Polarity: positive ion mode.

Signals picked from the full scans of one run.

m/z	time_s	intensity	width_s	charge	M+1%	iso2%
234.090	358	3.5e1	4	-	-	-
454.076	359	1.2e2	3	-	-	-
398.155	359	1.1e2	2	-	-	-
218.099	359	7.2e1	3	-	-	-
138.126	359	5.2e1	3	-	-	-
343.110	359	4.8e1	4	-	-	-
548.035	359	4.2e1	3	-	-	-
470.089	359	3.3e1	3	-	-	-
550.028	359	8.5e1	4	-	-	-
202.122	359	7.5e1	4	-	-	-
547.042	359	6.9e1	4	-	-	-
414.154	359	6.6e1	4	-	-	-
294.025	359	3.7e1	3	-	-	-
128.953	359	3.7e1	5	-	-	-
471.123	359	3.3e1	4	-	-	-
552.022	360	4.6e1	5	-	-	-
827.324	360	5.0e1	3	-	-	-
149.021	360	3.7e1	31	-	-	-
130.964	361	3.2e1	5	-	-	-
140.991	362	7.9e1	9	-	-	-
182.957	364	6.3e1	9	-	-	-
178.984	364	4.8e1	5	-	-	-
119.958	364	3.2e1	14	-	-	-
663.253	365	3.2e1	6	-	-	-
142.989	365	3.9e1	9	-	-	-
108.961	365	3.2e1	32	-	-	-
665.259	367	3.5e1	5	-	-	-
133.973	368	4.7e1	46	-	-	-
366.112	369	3.8e1	3	-	-	-
130.967	369	3.4e1	8	-	-	-
140.950	370	1.1e2	51	-	-	-
599.115	370	8.0e1	3	-	-	-
601.114	370	4.3e1	2	-	-	-
114.955	370	3.9e1	7	-	-	-
114.959	370	4.1e1	17	-	-	-
525.185	370	3.3e1	4	-	-	-
397.037	371	4.6e1	4	-	-	-
297.074	371	3.3e1	19	-	-	-
156.985	373	3.3e1	5	-	-	-
128.949	373	4.2e1	47	-	-	-
101.964	374	7.2e1	444	-	-	-
503.317	374	3.1e1	4	-	-	-
140.950	375	1.0e2	23	-	-	-
137.962	375	7.1e1	132	-	-	-
545.218	375	3.3e1	4	-	-	-
140.990	376	8.7e1	8	-	-	-
125.963	376	6.7e1	129	-	-	-
186.968	377	9.7e1	5	-	-	-
677.271	377	5.9e1	5	-	-	-
182.959	377	5.8e1	30	-	-	-
179.104	379	1.2e2	4	-	-	-
161.093	379	1.0e2	3	1	11	-
163.109	379	8.2e1	3	-	-	-
189.087	379	7.3e1	4	-	-	-
363.095	379	6.9e1	3	-	-	-
395.028	379	4.9e1	3	-	-	-
133.100	379	4.8e1	4	-	-	-
401.025	379	4.3e1	4	-	-	-
233.964	379	4.1e1	4	-	-	-
739.142	379	3.2e1	2	-	-	-
281.040	379	3.0e1	3	-	-	-
408.981	380	1.3e2	3	1	10	44
186.976	380	7.8e1	6	-	-	-
231.969	380	7.6e1	5	-	-	-
507.172	380	4.8e1	4	-	-	-
596.109	380	4.8e1	3	-	-	-
632.267	380	4.5e1	3	-	-	-
597.120	380	3.6e1	5	-	-	-
431.053	380	3.4e1	4	-	-	-
192.141	380	3.4e1	3	-	-	-
472.080	380	3.3e1	4	-	-	-
187.921	380	3.2e1	8	-	-	-
149.021	381	4.5e1	29	-	-	-
130.965	381	3.6e1	28	-	-	-
693.263	381	1.2e2	5	1	45	-
139.987	381	5.5e1	5	-	-	-
725.256	381	3.5e1	5	-	-	-
114.955	382	4.4e1	9	-	-	-
100.958	383	3.1e1	3	-	-	-
149.930	384	7.8e1	78	-	-	-
545.211	384	5.9e1	4	1	32	-
559.189	386	4.7e1	7	1	26	-
133.971	386	4.0e1	5	-	-	-
186.967	387	9.2e1	5	-	-	-
182.961	389	6.5e1	9	-	-	-
116.964	389	3.1e1	11	-	-	-
133.930	389	3.1e1	10	-	-	-
142.987	391	3.9e1	14	-	-	-
186.976	392	6.8e1	5	-	-	-
297.076	392	3.2e1	13	-	-	-
149.927	393	6.7e1	5	-	-	-
141.954	393	6.1e1	4	-	-	-
177.051	393	5.7e1	31	-	-	-
163.106	394	4.2e1	4	-	-	-
400.036	394	3.1e1	3	-	-	-
179.105	395	4.1e1	4	-	-	-
395.033	395	3.6e1	4	-	-	-
186.967	396	8.6e1	4	-	-	-
114.958	397	4.5e1	9	-	-	-
156.985	397	3.5e1	8	-	-	-
663.255	398	1.2e2	4	1	44	16
422.164	398	5.3e1	5	1	34	-
495.213	398	3.8e1	3	-	-	-
647.260	399	7.4e1	3	1	40	-
177.049	399	5.8e1	10	-	-	-
493.078	400	8.8e1	4	-	-	-
495.068	400	4.6e1	4	-	-	-
317.043	400	4.4e1	3	-	-	-
297.073	400	3.1e1	11	-	-	-
126.965	401	3.1e1	29	-	-	-
186.970	405	8.1e1	6	-	-	-
140.950	406	1.2e2	56	-	-	-
114.955	407	3.9e1	15	-	-	-
140.991	408	8.1e1	8	-	-	-
178.987	409	5.2e1	28	-	-	-
145.952	410	1.0e2	136	-	-	-
633.243	410	7.8e1	4	1	39	-
182.959	410	5.9e1	26	-	-	-
100.955	413	3.7e1	16	-	-	-
304.974	413	3.2e1	5	-	-	-
147.931	413	8.9e1	60	-	-	-
142.990	413	3.7e1	3	-	-	-
186.976	414	8.2e1	5	-	-	-
149.021	415	4.4e1	18	-	-	-
579.150	415	4.7e1	6	-	-	-
116.966	415	3.0e1	6	-	-	-
128.949	416	3.6e1	23	-	-	-
182.961	419	6.8e1	7	1	21	-
178.986	419	4.9e1	11	-	-	-
135.970	420	3.4e1	7	-	-	-
119.958	420	3.1e1	8	-	-	-
182.957	421	6.8e1	4	-	-	-
133.929	422	3.4e1	24	-	-	-
579.145	423	8.0e1	5	-	-	-
186.972	423	7.8e1	8	-	-	-
882.369	424	6.3e1	5	-	-	-
142.988	424	4.5e1	15	-	-	-
182.962	425	5.0e1	4	-	-	-
140.991	426	8.3e1	14	-	-	-
178.990	426	5.1e1	4	-	-	-
116.960	427	3.1e1	3	-	-	-
111.520	428	3.0e1	5	-	-	-
114.957	431	4.1e1	23	-	-	-
209.109	433	3.4e1	5	-	-	-
882.379	433	3.1e1	5	-	-	-
209.114	434	4.2e1	4	-	-	-
141.953	434	5.5e1	4	-	-	-
140.993	435	6.9e1	7	-	-	-
113.962	435	6.4e1	43	-	-	-
149.020	435	4.9e1	11	-	-	-
147.933	436	9.8e1	6	-	-	-
137.962	436	7.2e1	40	-	-	-
142.991	436	3.6e1	6	-	-	-
116.966	437	3.5e1	5	-	-	-
226.175	438	4.8e1	4	-	-	-
142.986	439	5.1e1	8	-	-	-
297.077	439	3.8e1	28	-	-	-
435.107	439	1.1e2	6	-	-	-
231.046	439	3.5e1	5	-	-	-
322.982	440	1.0e2	6	-	-	-
324.982	440	5.1e1	4	-	-	-
364.014	440	4.2e1	4	-	-	-
141.957	442	6.1e1	5	-	-	-
114.957	442	3.3e1	9	-	-	-
139.986	443	7.7e1	49	-	-	-
182.961	443	5.6e1	9	-	-	-
186.977	444	6.8e1	23	-	-	-
140.948	445	9.2e1	14	-	-	-
126.964	445	3.2e1	7	-	-	-
141.955	445	5.4e1	6	-	-	-
149.019	445	3.7e1	3	-	-	-
238.177	448	3.2e1	3	-	-	-
178.987	450	5.7e1	36	-	-	-
284.954	451	5.4e1	4	-	-	-
286.955	451	4.9e1	5	-	-	-
220.078	451	4.5e1	4	-	-	-
431.997	451	3.8e1	6	-	-	-
390.971	452	4.3e1	6	-	-	-
186.974	452	6.8e1	6	-	-	-
142.988	452	4.1e1	4	-	-	-
100.959	452	3.3e1	8	-	-	-
182.958	453	6.6e1	33	-	-	-
177.053	454	4.6e1	3	-	-	-
140.992	454	8.3e1	16	-	-	-
847.327	454	3.4e1	7	-	-	-
100.954	455	3.1e1	5	-	-	-
227.120	456	6.0e1	4	-	-	-
147.931	458	9.3e1	24	-	-	-
313.193	460	3.8e1	6	-	-	-
142.990	460	3.5e1	3	-	-	-
297.079	460	3.4e1	7	-	-	-
140.950	462	1.1e2	42	-	-	-
141.955	464	6.2e1	24	-	-	-
100.958	464	3.3e1	10	-	-	-
562.124	466	4.9e1	6	-	-	-
562.132	467	4.8e1	5	-	-	-
410.979	467	3.6e1	7	-	-	-
133.972	468	5.3e1	9	-	-	-
335.051	468	3.0e1	8	-	-	-
186.971	469	7.4e1	5	-	-	-
142.987	469	3.7e1	8	-	-	-
133.929	469	3.5e1	67	-	-	-
137.964	471	5.1e1	3	-	-	-
111.518	472	4.2e1	12	-	-	-
139.983	473	4.9e1	4	-	-	-
178.985	474	4.9e1	8	-	-	-
128.950	474	3.0e1	30	-	-	-
142.988	474	3.7e1	11	-	-	-
187.921	476	4.9e1	7	-	-	-
114.957	476	4.1e1	26	-	-	-
126.963	477	3.4e1	3	-	-	-
243.877	477	3.0e1	6	-	-	-
410.977	479	9.5e1	9	-	-	-
390.971	479	3.1e1	7	-	-	-
623.271	479	3.9e1	7	1	62	-
317.043	480	8.2e1	10	-	-	-
519.096	480	3.9e1	4	-	-	-
465.674	480	3.7e1	3	-	-	-
140.993	480	6.2e1	4	-	-	-
178.989	480	4.5e1	3	-	-	-
335.051	481	7.9e1	9	-	-	-
156.987	481	3.4e1	19	-	-	-
596.153	481	3.3e1	6	-	-	-
447.174	482	5.1e1	6	-	-	-
487.167	482	4.5e1	9	-	-	-
519.109	482	4.4e1	7	-	-	-
555.123	482	3.5e1	5	-	-	-
127.037	482	3.7e1	4	-	-	-
431.991	483	5.1e1	4	-	-	-
322.988	483	3.6e1	5	-	-	-
623.275	483	3.6e1	5	-	-	-
482.206	484	5.4e1	4	-	-	-
447.180	484	4.2e1	9	-	-	-
482.215	484	7.3e1	8	-	-	-
142.987	484	4.0e1	4	-	-	-
523.106	485	1.0e2	4	-	-	-
177.050	486	6.5e1	38	-	-	-
142.984	487	4.5e1	4	-	-	-
141.983	488	3.5e1	10	-	-	-
443.255	489	3.5e1	10	-	-	-
140.991	489	8.6e1	21	-	-	-
141.956	489	4.4e1	3	-	-	-
349.228	490	4.5e1	12	-	-	-
186.973	490	7.1e1	9	-	-	-
158.959	492	7.8e1	74	-	-	-
186.977	492	6.2e1	9	-	-	-
178.986	492	5.2e1	24	-	-	-
111.518	492	5.2e1	4	-	-	-
149.021	492	4.9e1	46	-	-	-
228.193	492	3.8e1	12	-	-	-
174.954	493	3.0e1	9	-	-	-
465.669	495	5.2e1	4	2	57	-
177.053	495	5.6e1	9	-	-	-
243.878	495	3.1e1	7	-	-	-
133.972	496	4.3e1	3	-	-	-
177.049	497	6.0e1	6	-	-	-
149.020	497	4.5e1	8	-	-	-
158.151	499	3.1e1	11	-	-	-
125.963	499	6.2e1	119	-	-	-
114.957	500	3.5e1	5	-	-	-
243.882	500	3.2e1	6	-	-	-
140.952	501	1.0e2	5	-	-	-
186.971	502	8.1e1	7	-	-	-
100.957	502	3.5e1	13	-	-	-
153.959	502	3.0e1	3	-	-	-
119.957	502	3.0e1	33	-	-	-
137.962	502	6.3e1	97	-	-	-
281.166	502	5.9e1	10	-	-	-
465.667	502	3.7e1	6	-	-	-
243.879	503	4.2e1	12	-	-	-
187.921	503	3.5e1	9	-	-	-
108.513	503	3.0e1	53	-	-	-
141.955	504	5.2e1	25	-	-	-
186.976	505	6.6e1	12	-	-	-
465.675	506	3.1e1	5	-	-	-
140.992	507	7.1e1	7	-	-	-
187.919	512	3.3e1	8	-	-	-
141.981	515	3.1e1	8	-	-	-
220.163	516	1.2e2	12	-	-	-
154.964	516	6.5e1	125	-	-	-
140.949	516	8.9e1	27	-	-	-
133.929	516	3.8e1	56	-	-	-
297.076	516	3.0e1	3	-	-	-
142.987	517	4.2e1	21	-	-	-
243.881	517	3.8e1	3	-	-	-
186.975	521	6.6e1	5	-	-	-
182.959	522	6.2e1	80	-	-	-
139.985	523	6.7e1	13	-	-	-
100.959	523	3.2e1	6	-	-	-
141.956	523	4.8e1	5	-	-	-
140.950	524	8.7e1	50	-	-	-
178.988	525	5.2e1	29	-	-	-
535.119	525	3.2e1	7	-	-	-
114.957	526	4.1e1	35	-	-	-
141.952	526	3.9e1	4	-	-	-
113.962	526	5.8e1	100	-	-	-
141.980	527	3.2e1	8	-	-	-
145.952	528	9.9e1	112	-	-	-
140.992	529	9.7e1	16	-	-	-
141.955	530	4.4e1	4	-	-	-
101.070	532	3.3e1	28	-	-	-
186.974	534	8.0e1	19	-	-	-
243.878	535	4.7e1	17	-	-	-
100.957	536	3.5e1	22	-	-	-
113.960	538	4.8e1	4	-	-	-
140.993	538	7.3e1	6	-	-	-
149.021	539	9.1e1	20	-	-	-
142.986	540	3.3e1	6	-	-	-
111.518	540	5.5e1	13	-	-	-
625.293	540	3.8e1	16	-	-	-
112.517	540	3.3e1	3	-	-	-
147.931	541	9.7e1	87	-	-	-
289.282	541	3.7e1	12	-	-	-
141.980	542	3.9e1	5	-	-	-
178.986	542	4.7e1	6	1	13	-
156.985	543	3.1e1	3	-	-	-
186.976	544	6.3e1	3	-	-	-
187.919	544	3.1e1	6	-	-	-
141.984	545	3.0e1	9	-	-	-
113.960	546	4.4e1	5	-	-	-
142.988	547	3.9e1	10	-	-	-
119.958	548	3.2e1	21	-	-	-
101.067	550	3.1e1	4	-	-	-
289.284	551	4.4e1	4	-	-	-
147.931	551	9.4e1	8	-	-	-
141.954	551	4.3e1	27	-	-	-
186.974	552	6.1e1	6	-	-	-
156.985	552	3.2e1	6	-	-	-
277.175	553	3.6e1	2	-	-	-
289.288	553	3.5e1	5	-	-	-
186.977	554	7.2e1	17	-	-	-
102.506	554	3.3e1	16	-	-	-
149.020	556	5.6e1	5	-	-	-
133.971	556	4.1e1	5	-	-	-
182.957	557	5.4e1	4	-	-	-
142.985	557	4.3e1	5	-	-	-
114.957	558	4.6e1	5	-	-	-
140.990	559	9.0e1	30	-	-	-
178.987	559	4.7e1	37	-	-	-
108.513	560	3.0e1	55	-	-	-
133.974	562	4.5e1	15	-	-	-
101.073	563	4.0e1	7	-	-	-
187.921	563	3.5e1	16	-	-	-
114.955	564	3.5e1	3	-	-	-
141.958	565	4.9e1	7	-	-	-
100.956	565	3.5e1	15	-	-	-
158.958	567	4.2e1	6	-	-	-
141.980	567	3.1e1	5	-	-	-
655.278	567	3.2e1	4	-	-	-
316.279	568	5.2e1	12	-	-	-
316.274	569	5.4e1	12	-	-	-
149.930	570	9.6e1	183	-	-	-
147.931	571	9.7e1	57	-	-	-
145.952	571	8.3e1	60	-	-	-
156.988	571	3.1e1	29	-	-	-
141.954	572	4.1e1	19	-	-	-
465.157	572	3.8e1	4	-	-	-
243.878	572	6.4e1	10	-	-	-
623.259	573	3.0e1	4	-	-	-
139.983	574	6.1e1	5	-	-	-
297.076	574	3.0e1	24	-	-	-
209.183	575	5.5e1	3	-	-	-
655.277	575	3.5e1	9	-	-	-
140.992	577	8.5e1	30	-	-	-
464.663	578	6.7e1	7	-	-	-
464.658	579	7.4e1	3	-	-	-
623.262	579	3.8e1	5	-	-	-
114.956	579	3.7e1	16	-	-	-
101.067	579	3.5e1	6	-	-	-
137.962	580	5.0e1	43	-	-	-
245.877	580	3.0e1	25	-	-	-
186.977	580	6.2e1	21	-	-	-
210.188	580	3.3e1	13	-	-	-
622.265	581	9.8e1	28	1	46	-
621.259	581	1.2e2	30	-	-	-
177.050	581	5.8e1	7	-	-	-
139.985	582	7.0e1	61	-	-	-
140.988	582	8.7e1	5	-	-	-
464.662	582	7.6e1	6	2	69	-
100.957	583	3.6e1	15	-	-	-
209.184	583	1.2e2	12	-	-	-
623.261	583	4.1e1	5	-	-	-
114.958	583	3.0e1	3	-	-	-
928.338	584	4.4e1	22	-	-	-
158.958	586	4.0e1	8	-	-	-
178.988	587	4.0e1	26	-	-	-
100.960	587	3.4e1	4	-	-	-
316.279	588	4.0e1	13	-	-	-
415.205	589	3.3e1	6	-	-	-
243.879	589	6.2e1	21	-	-	-
464.661	589	5.8e1	14	-	-	-
245.872	590	3.4e1	5	-	-	-
177.050	592	6.9e1	50	-	-	-
142.987	592	4.2e1	11	-	-	-
114.956	593	3.6e1	11	-	-	-
100.957	593	3.5e1	8	-	-	-
113.963	594	3.9e1	31	-	-	-
158.961	594	3.9e1	10	-	-	-
465.163	594	3.5e1	10	-	-	-
113.960	595	4.1e1	4	-	-	-
